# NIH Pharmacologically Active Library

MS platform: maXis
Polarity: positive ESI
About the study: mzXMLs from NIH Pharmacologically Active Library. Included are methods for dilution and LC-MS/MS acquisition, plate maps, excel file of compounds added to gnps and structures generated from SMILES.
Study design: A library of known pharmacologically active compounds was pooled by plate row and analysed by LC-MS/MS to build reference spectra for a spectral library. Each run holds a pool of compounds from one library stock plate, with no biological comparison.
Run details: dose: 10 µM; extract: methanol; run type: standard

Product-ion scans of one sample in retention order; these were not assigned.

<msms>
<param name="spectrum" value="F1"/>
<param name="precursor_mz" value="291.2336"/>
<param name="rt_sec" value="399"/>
<mz_array>84.0888 107.0722 119.0007 122.0708 134.0983 134.9431 158.0967 161.0408 161.1039 167.8474 178.1208 179.1056 194.9013 202.0937 219.1645 221.1194 237.1113 248.1943 251.0119 251.1128 268.8799 289.2108</mz_array>
<intensity_array>4546 4041 4949 5454 4141 5352 4141 6162 4141 3132 3232 10000 4343 3132 4546 3132 4443 4343 3940 3435 3132 4343</intensity_array>
</msms>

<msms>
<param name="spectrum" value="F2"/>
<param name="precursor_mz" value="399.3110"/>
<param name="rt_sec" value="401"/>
<mz_array>108.0422 114.0889 156.9573 164.0805 166.1598 167.1387 183.0310 188.8633 217.1005 223.1986 239.2733 239.8771 258.8445 270.7986 276.8454 285.9801 291.3058 299.2506 357.2015 363.7046 388.6698 399.3064</mz_array>
<intensity_array>544 649 755 604 725 876 498 861 453 529 665 514 665 574 589 680 665 680 483 786 604 10000</intensity_array>
</msms>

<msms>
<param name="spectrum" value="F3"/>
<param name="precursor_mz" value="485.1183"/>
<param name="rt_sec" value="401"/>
<mz_array>108.0836 155.0707 204.1385 211.1737 264.1001 266.1450 272.7936 305.1845 315.1920 317.1704 333.8415 352.1450 353.8465 362.0137 367.8156 368.8278 380.1318 419.1895 431.9958 452.1820 456.8411 483.3012</mz_array>
<intensity_array>7593 10000 6665 9443 5928 8887 9629 5928 4443 5928 6294 7036 5186 4629 6113 6851 8521 6479 7407 7964 5186 9258</intensity_array>
</msms>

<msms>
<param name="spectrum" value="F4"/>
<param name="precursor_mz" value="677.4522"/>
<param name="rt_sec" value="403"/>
<mz_array>115.0773 129.1680 175.1393 184.8827 262.1821 301.1470 344.2749 361.3283 390.2800 408.1865 420.2860 450.3172 457.8452 463.7112 477.2754 487.0430 492.8318 495.1143 551.3238 631.4249 675.4633 677.4438</mz_array>
<intensity_array>2316 2158 1895 2000 2106 2106 2000 2737 2106 2106 2000 2000 2368 1895 2158 1947 2421 1895 2053 2263 1895 10000</intensity_array>
</msms>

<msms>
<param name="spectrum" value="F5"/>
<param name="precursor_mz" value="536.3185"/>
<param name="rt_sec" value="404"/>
<mz_array>141.0377 186.0972 245.1087 276.1404 277.0904 292.0332 295.0032 299.1263 300.1291 301.1575 312.1323 396.2123 427.3050 436.1953 437.1886 449.2242 474.8264 480.2544 508.2771 508.3582 509.2839 534.3248</mz_array>
<intensity_array>2012 1464 1311 1433 1647 1433 1342 2073 1342 1920 1250 1555 1372 1372 1281 1342 1433 2439 10000 1525 4329 1342</intensity_array>
</msms>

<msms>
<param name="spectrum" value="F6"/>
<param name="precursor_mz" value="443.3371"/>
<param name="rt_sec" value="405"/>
<mz_array>87.9372 102.0879 110.1315 143.0828 149.1258 150.9713 198.1321 201.0734 209.0966 214.1490 234.9279 246.1103 247.0980 260.0599 262.8598 264.0874 320.7681 350.2022 413.3546 420.1685 435.0256 443.3306</mz_array>
<intensity_array>826 1008 887 948 766 826 665 665 806 847 826 786 685 806 706 907 826 806 806 685 766 10000</intensity_array>
</msms>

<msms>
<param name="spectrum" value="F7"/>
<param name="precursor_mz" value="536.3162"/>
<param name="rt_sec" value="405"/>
<mz_array>63.9440 112.9249 134.0936 134.9431 137.0203 158.0916 175.1107 180.0331 188.1284 233.0707 245.1184 259.1427 283.2171 299.1172 312.1331 322.2598 424.1066 436.1855 508.2841 508.3470 509.2847 536.3168</mz_array>
<intensity_array>2947 2578 2683 2947 3210 2632 2368 2316 2368 2947 2632 2791 2683 2316 2473 2368 2316 3210 10000 2578 5107 4368</intensity_array>
</msms>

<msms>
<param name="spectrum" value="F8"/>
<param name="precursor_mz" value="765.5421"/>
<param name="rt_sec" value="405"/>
<mz_array>129.9884 219.1378 220.1289 228.0930 237.1203 249.1892 273.1820 315.9561 350.7835 374.2953 380.0896 381.2974 392.7263 418.0742 426.7462 538.7883 561.3618 628.2942 657.3945 762.2364 762.4177 765.5333</mz_array>
<intensity_array>1265 1241 913 1171 1054 843 1147 913 1194 1686 1265 1241 1054 937 1054 1100 1007 913 1100 1030 913 10000</intensity_array>
</msms>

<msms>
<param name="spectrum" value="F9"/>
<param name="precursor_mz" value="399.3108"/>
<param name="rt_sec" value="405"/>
<mz_array>116.9125 137.1298 141.0190 250.8698 268.1492 283.2640 301.9806 302.7350 304.2017 312.2734 329.7489 333.2422 335.2326 345.2031 346.1357 358.1467 380.3108 384.1397 396.2882 397.2198 397.3825 399.3065</mz_array>
<intensity_array>897 986 986 695 695 875 650 561 1188 718 762 919 1256 673 762 942 897 583 762 695 1009 10000</intensity_array>
</msms>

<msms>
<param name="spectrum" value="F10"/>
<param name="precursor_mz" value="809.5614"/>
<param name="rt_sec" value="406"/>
<mz_array>128.9506 228.9355 242.8427 281.0374 298.8482 301.1441 346.1801 354.8472 365.1831 377.2120 397.1960 427.2315 447.3622 463.9950 467.8616 476.9285 489.7887 494.4734 599.0145 695.1750 713.4135 809.5693</mz_array>
<intensity_array>3806 4160 4514 3982 3540 3716 3628 4070 3098 3098 3806 3806 3362 3362 3274 3894 4070 5400 3274 3098 3186 10000</intensity_array>
</msms>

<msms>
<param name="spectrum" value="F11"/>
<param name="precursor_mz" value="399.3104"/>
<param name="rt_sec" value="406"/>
<mz_array>91.0514 120.0778 125.8801 129.0982 134.0659 134.0913 138.0801 147.1177 148.1189 160.0672 181.9504 204.1160 227.8767 236.0550 251.0118 255.1565 283.2507 306.1280 310.2194 341.8574 368.4501 399.3060</mz_array>
<intensity_array>2905 2561 2463 2413 2316 2020 2610 2266 2118 2168 2365 2512 2413 2069 2168 2905 2365 2168 2168 2365 2365 10000</intensity_array>
</msms>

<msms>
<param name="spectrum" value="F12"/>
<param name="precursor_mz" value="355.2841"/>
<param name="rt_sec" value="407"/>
<mz_array>106.0347 110.1002 134.0683 142.1273 169.1132 178.9905 182.1249 187.1381 192.9666 197.0467 238.0039 253.7183 259.2325 267.1594 273.0768 286.1758 299.1718 303.1833 304.1879 335.3019 347.8152 355.2799</mz_array>
<intensity_array>2156 2096 2216 2036 1857 2455 2874 2993 2335 1976 2275 2096 1797 2634 2156 3533 1857 2515 2455 2216 2874 10000</intensity_array>
</msms>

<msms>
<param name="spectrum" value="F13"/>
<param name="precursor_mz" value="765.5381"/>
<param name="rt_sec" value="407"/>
<mz_array>107.9741 207.1385 226.9553 295.9103 301.1788 303.1834 348.1679 383.2087 386.7032 390.2691 401.8587 402.8448 451.2056 465.1878 497.3545 584.6970 609.6614 688.3961 705.0126 719.5029 736.9747 765.5296</mz_array>
<intensity_array>2258 2443 2166 1797 1797 1981 2166 1659 1752 1890 1936 2627 1659 1705 1613 1613 1705 1659 1752 2212 1843 10000</intensity_array>
</msms>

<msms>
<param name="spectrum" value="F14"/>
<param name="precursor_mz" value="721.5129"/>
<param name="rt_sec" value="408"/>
<mz_array>154.9664 184.8965 219.1675 263.1921 367.1977 371.0560 372.2071 374.3127 384.1824 466.3471 466.3815 467.3749 504.7093 537.0385 566.7454 569.6252 664.4501 666.4371 709.9777 715.4506 717.1445 721.5041</mz_array>
<intensity_array>451 728 597 597 509 582 626 524 728 582 597 539 582 466 495 626 611 582 480 553 466 10000</intensity_array>
</msms>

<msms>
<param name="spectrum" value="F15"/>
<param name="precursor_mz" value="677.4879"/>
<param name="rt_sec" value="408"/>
<mz_array>184.8874 244.1657 296.0539 353.3152 354.1800 366.3286 439.2115 453.3470 454.8866 457.3477 481.2673 495.2745 537.3845 542.2075 544.7410 546.5402 556.1017 578.0786 580.4977 621.3635 674.7816 677.4818</mz_array>
<intensity_array>386 605 428 376 710 459 511 386 564 397 929 376 397 376 397 397 376 470 417 417 480 10000</intensity_array>
</msms>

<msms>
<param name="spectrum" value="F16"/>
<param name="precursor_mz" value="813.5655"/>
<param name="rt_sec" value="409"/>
<mz_array>158.9635 184.9019 242.2351 267.0811 278.9026 280.0871 301.7625 324.1883 441.3121 456.8499 472.0984 478.1852 504.8390 520.4306 678.4678 706.5189 809.5456 810.0043 810.3669 811.3984 811.6048 813.5609</mz_array>
<intensity_array>5694 4683 4051 4051 4304 4556 5188 4051 5188 4304 5315 4430 5062 4935 5188 4304 5315 5062 5062 5188 6962 10000</intensity_array>
</msms>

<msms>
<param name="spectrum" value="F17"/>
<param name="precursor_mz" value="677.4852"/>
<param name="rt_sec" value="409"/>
<mz_array>133.0997 136.1619 186.0213 198.1264 300.1535 324.8337 360.2098 421.3074 429.7568 451.0573 452.9699 483.2604 487.3117 577.9542 611.5397 622.7982 625.4435 630.5009 636.1860 665.7797 675.3091 677.4793</mz_array>
<intensity_array>283 309 362 342 447 309 302 296 322 296 329 526 322 302 302 289 322 289 302 322 355 10000</intensity_array>
</msms>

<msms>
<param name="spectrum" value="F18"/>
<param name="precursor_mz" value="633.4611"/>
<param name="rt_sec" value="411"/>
<mz_array>147.0876 163.1514 164.9180 168.9605 281.7886 312.8680 368.2436 394.7206 431.9135 465.2004 470.9576 495.0089 507.8937 514.7029 553.0413 592.3932 596.6298 629.3721 630.3062 631.3952 631.4490 633.4574</mz_array>
<intensity_array>261 239 228 228 250 271 250 239 239 331 271 320 255 277 255 288 228 250 239 282 309 10000</intensity_array>
</msms>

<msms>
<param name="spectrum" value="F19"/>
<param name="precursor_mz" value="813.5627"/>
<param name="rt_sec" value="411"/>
<mz_array>90.9792 96.0893 99.0798 175.9651 216.9336 235.0773 264.0615 381.7638 389.1687 407.2829 422.2149 422.2476 484.8414 501.1075 521.7256 527.3598 535.2184 543.6732 582.8644 715.4987 809.5090 810.5357</mz_array>
<intensity_array>9459 8181 8005 10000 6910 7092 7640 8911 6727 6545 6183 6910 5818 5818 8546 7092 8364 6183 6545 5818 6727 8181</intensity_array>
</msms>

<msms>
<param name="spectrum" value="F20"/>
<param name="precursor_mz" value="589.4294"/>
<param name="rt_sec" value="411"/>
<mz_array>157.8939 195.0957 200.1149 235.0743 254.8290 275.8134 311.2507 325.8965 393.2068 394.2462 441.2830 443.2251 471.4588 500.3638 529.6522 546.3915 550.0217 564.9749 574.0803 574.9056 587.2283 589.4271</mz_array>
<intensity_array>450 471 570 614 603 461 504 450 417 461 515 603 417 439 482 439 439 669 548 493 493 10000</intensity_array>
</msms>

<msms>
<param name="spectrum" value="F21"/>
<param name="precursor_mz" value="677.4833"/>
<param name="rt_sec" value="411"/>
<mz_array>147.1104 187.0407 252.8787 270.9725 281.0207 311.2999 333.1040 337.1265 340.0563 346.7876 347.8002 361.8361 373.0063 374.2990 414.2615 455.1998 634.0143 641.9018 672.9478 674.3890 675.3507 675.4312</mz_array>
<intensity_array>5806 6291 6934 5162 8872 6450 6131 7744 5484 5000 4516 5162 6291 5322 8872 10000 5806 5484 4838 5162 4838 6450</intensity_array>
</msms>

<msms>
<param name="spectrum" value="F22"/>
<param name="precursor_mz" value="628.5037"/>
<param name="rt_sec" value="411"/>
<mz_array>127.0596 133.0821 134.0889 177.1075 186.8992 226.9492 257.8275 259.1138 298.8275 301.1441 311.3104 319.1979 346.7839 374.1682 377.1810 483.4443 605.5449 610.9346 614.4028 625.3591 625.3989 626.3973</mz_array>
<intensity_array>2908 5889 2979 2482 3474 2908 2482 3120 2695 2837 3333 2482 3191 2198 2766 2979 2269 3403 3618 2269 5317 10000</intensity_array>
</msms>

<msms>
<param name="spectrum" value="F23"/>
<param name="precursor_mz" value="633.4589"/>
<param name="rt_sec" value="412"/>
<mz_array>135.0749 158.0966 182.1947 226.9522 242.8458 247.2357 309.1965 323.1036 340.3427 367.0759 385.1664 385.8542 395.9752 408.2637 436.8499 500.2704 517.7464 546.3730 548.7062 603.1866 631.4261 633.4561</mz_array>
<intensity_array>1029 905 659 885 617 1029 782 720 864 761 617 638 741 699 679 659 967 1008 1152 638 803 10000</intensity_array>
</msms>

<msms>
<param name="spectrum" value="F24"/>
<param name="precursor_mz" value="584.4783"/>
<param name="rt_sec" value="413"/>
<mz_array>97.8946 102.0959 115.0413 117.0912 128.1028 159.1167 177.1075 215.1433 221.1430 325.9936 327.1949 345.7950 346.0245 360.2818 368.3463 393.1919 409.1489 442.2871 470.1762 568.8657 582.3217 582.8934</mz_array>
<intensity_array>9039 7118 8079 10000 9811 8462 7118 9423 7885 7307 8462 7307 9233 8656 8462 10000 8079 7501 7118 8850 10000 7307</intensity_array>
</msms>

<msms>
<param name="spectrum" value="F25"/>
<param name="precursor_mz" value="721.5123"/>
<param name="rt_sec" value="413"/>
<mz_array>203.0227 217.0773 265.1299 280.2105 313.1956 319.2406 342.2695 356.2921 381.1846 384.9164 405.2010 413.0876 424.1516 545.3546 583.0904 588.3456 631.0760 676.2667 711.7504 713.1742 718.8461 721.5065</mz_array>
<intensity_array>1132 1071 1315 1071 1101 1071 1040 1530 1040 1071 1040 1223 1193 1040 1162 1009 1040 1071 1345 1743 1621 10000</intensity_array>
</msms>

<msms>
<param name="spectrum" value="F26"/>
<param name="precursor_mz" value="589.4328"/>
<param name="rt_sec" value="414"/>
<mz_array>115.0734 123.1153 129.9975 133.0814 173.1227 192.1050 197.1082 202.1163 223.1425 243.9514 256.2641 274.9581 353.0351 403.1884 407.2350 431.0455 478.0030 525.2928 543.4555 545.3595 567.4001 589.4279</mz_array>
<intensity_array>881 799 758 963 881 901 1004 758 1168 963 881 758 963 779 799 942 942 984 1086 758 901 10000</intensity_array>
</msms>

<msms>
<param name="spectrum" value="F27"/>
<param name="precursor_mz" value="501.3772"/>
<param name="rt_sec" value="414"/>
<mz_array>54.0699 109.1021 118.9703 155.0657 203.1334 222.1832 235.0836 245.0874 247.7430 252.8803 261.9797 276.1641 305.1562 313.2274 319.1306 335.0942 384.2570 415.1859 423.9264 473.4535 499.6965 501.3755</mz_array>
<intensity_array>872 705 906 671 688 755 705 939 587 739 621 755 956 638 806 721 872 789 705 604 1006 10000</intensity_array>
</msms>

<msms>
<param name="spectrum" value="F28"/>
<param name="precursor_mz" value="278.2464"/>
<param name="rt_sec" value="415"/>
<mz_array>96.0523 100.0729 107.0702 123.0469 124.0446 127.0216 140.0540 141.0285 149.0219 150.0240 156.0135 156.8927 167.8551 171.1199 179.9771 201.0368 219.9430 224.1336 232.1025 250.1422 263.1472</mz_array>
<intensity_array>2192 2354 2192 2300 2139 1444 1871 2246 10000 1979 3584 1979 2512 1925 2192 2512 909 535 1498 1550 1283</intensity_array>
</msms>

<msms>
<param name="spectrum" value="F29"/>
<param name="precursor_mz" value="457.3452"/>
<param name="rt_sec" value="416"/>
<mz_array>158.0866 191.8651 208.9298 233.7823 235.0531 261.1408 299.1891 311.1280 315.2350 315.7263 320.6969 332.3781 367.2057 368.3622 375.1238 394.7683 419.2146 437.5034 439.3329 440.3848 441.6597 457.3484</mz_array>
<intensity_array>742 418 594 445 418 661 432 513 742 621 432 445 486 634 499 526 540 594 486 540 580 10000</intensity_array>
</msms>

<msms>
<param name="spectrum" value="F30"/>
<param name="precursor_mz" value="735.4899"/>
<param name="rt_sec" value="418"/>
<mz_array>156.9426 194.0770 207.0526 209.1083 223.9430 230.2415 296.3317 302.1503 331.2245 350.9329 366.1462 407.2070 440.9239 498.8516 522.6767 564.3984 613.2100 616.6550 679.4022 680.5751 700.4278 735.4832</mz_array>
<intensity_array>2242 3394 2424 2485 3152 2546 2303 2122 2122 2849 2546 2303 2363 2122 2303 2727 2363 2242 2424 2485 2424 10000</intensity_array>
</msms>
